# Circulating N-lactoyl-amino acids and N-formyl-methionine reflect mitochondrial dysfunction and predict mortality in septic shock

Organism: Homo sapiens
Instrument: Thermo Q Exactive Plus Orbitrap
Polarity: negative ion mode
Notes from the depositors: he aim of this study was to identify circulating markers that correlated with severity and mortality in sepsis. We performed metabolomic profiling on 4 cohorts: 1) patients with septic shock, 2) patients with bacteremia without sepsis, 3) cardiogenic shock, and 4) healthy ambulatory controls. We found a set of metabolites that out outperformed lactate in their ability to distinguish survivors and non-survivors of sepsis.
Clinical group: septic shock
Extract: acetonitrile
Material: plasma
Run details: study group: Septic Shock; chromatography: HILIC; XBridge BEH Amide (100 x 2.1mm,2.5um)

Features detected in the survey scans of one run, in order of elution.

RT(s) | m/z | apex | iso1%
118 | 301.087 | 4.5e4 | -
118 | 277.094 | 4.3e4 | -
119 | 94.981 | 4.3e5 | -
119 | 80.917 | 4.1e5 | -
119 | 179.035 | 3.9e5 | 11
119 | 78.919 | 3.6e5 | -
119 | 103.004 | 1.8e5 | -
119 | 172.958 | 1.2e5 | -
119 | 184.070 | 1.1e5 | -
119 | 451.307 | 1.1e5 | 28
119 | 221.067 | 1.1e5 | -
119 | 147.045 | 7.2e4 | -
119 | 146.082 | 7.0e4 | -
119 | 311.223 | 6.9e4 | -
119 | 221.039 | 6.8e4 | -
119 | 163.052 | 5.8e4 | -
119 | 389.138 | 5.6e4 | -
119 | 141.056 | 5.5e4 | -
119 | 134.047 | 5.5e4 | -
119 | 241.040 | 4.7e4 | -
119 | 96.970 | 4.5e4 | -
121 | 391.286 | 2.4e5 | 28
121 | 102.020 | 1.1e5 | -
121 | 115.044 | 6.9e4 | -
122 | 151.040 | 6.9e5 | 10
122 | 412.985 | 2.1e5 | -
122 | 410.987 | 2.1e5 | -
122 | 476.931 | 1.6e5 | -
122 | 125.036 | 1.3e5 | -
122 | 478.929 | 1.0e5 | -
122 | 440.027 | 9.4e4 | -
122 | 173.046 | 8.5e4 | -
122 | 474.934 | 8.4e4 | -
122 | 169.850 | 6.0e4 | -
122 | 118.911 | 5.8e4 | -
122 | 396.139 | 5.4e4 | -
123 | 106.041 | 1.5e5 | -
123 | 442.025 | 8.2e4 | -
123 | 243.766 | 7.6e4 | -
123 | 240.972 | 5.2e4 | -
123 | 444.040 | 4.8e4 | -
124 | 291.010 | 1.6e5 | -
124 | 447.206 | 1.1e5 | -
124 | 331.130 | 1.1e5 | -
124 | 351.020 | 7.6e4 | -
124 | 381.995 | 6.3e4 | -
124 | 353.018 | 5.6e4 | -
124 | 78.915 | 5.4e4 | -
124 | 242.970 | 5.3e4 | -
126 | 216.898 | 2.9e5 | -
126 | 293.008 | 1.7e5 | -
126 | 358.016 | 1.6e5 | -
126 | 356.018 | 1.6e5 | -
126 | 273.041 | 1.2e5 | -
126 | 771.177 | 8.7e4 | -
126 | 411.011 | 8.3e4 | -
126 | 226.961 | 6.9e4 | -
126 | 885.550 | 6.1e4 | -
126 | 461.155 | 6.1e4 | -
126 | 253.968 | 6.0e4 | -
126 | 358.105 | 5.6e4 | -
126 | 255.966 | 5.5e4 | -
126 | 218.046 | 5.1e4 | -
126 | 753.183 | 5.1e4 | -
126 | 264.921 | 5.0e4 | -
126 | 755.181 | 4.2e4 | -
126 | 442.042 | 4.2e4 | -
127 | 337.005 | 7.5e5 | -
127 | 339.002 | 7.2e5 | 10
127 | 218.896 | 5.3e5 | -
127 | 127.040 | 4.4e5 | -
127 | 80.893 | 2.4e5 | -
127 | 78.896 | 2.1e5 | -
127 | 356.876 | 1.0e5 | -
127 | 427.080 | 7.0e4 | -
127 | 266.919 | 5.8e4 | -
127 | 80.909 | 5.5e4 | -
127 | 226.956 | 5.4e4 | -
127 | 463.153 | 5.3e4 | -
127 | 437.091 | 5.1e4 | -
127 | 189.982 | 4.9e4 | -
127 | 477.150 | 4.3e4 | -
128 | 220.894 | 2.9e5 | -
128 | 80.942 | 1.6e5 | -
128 | 769.178 | 7.8e4 | 67
128 | 257.796 | 7.4e4 | -
128 | 317.099 | 7.0e4 | -
128 | 224.963 | 6.9e4 | -
128 | 205.901 | 5.6e4 | -
128 | 167.852 | 4.8e4 | -
129 | 175.872 | 6.8e5 | -
129 | 179.868 | 6.7e5 | -
129 | 115.004 | 5.2e5 | -
129 | 198.799 | 3.9e5 | -
129 | 196.801 | 2.2e5 | -
129 | 259.794 | 9.5e4 | -
129 | 375.771 | 8.8e4 | -
129 | 371.775 | 8.1e4 | -
129 | 228.954 | 6.1e4 | -
129 | 417.052 | 5.5e4 | -
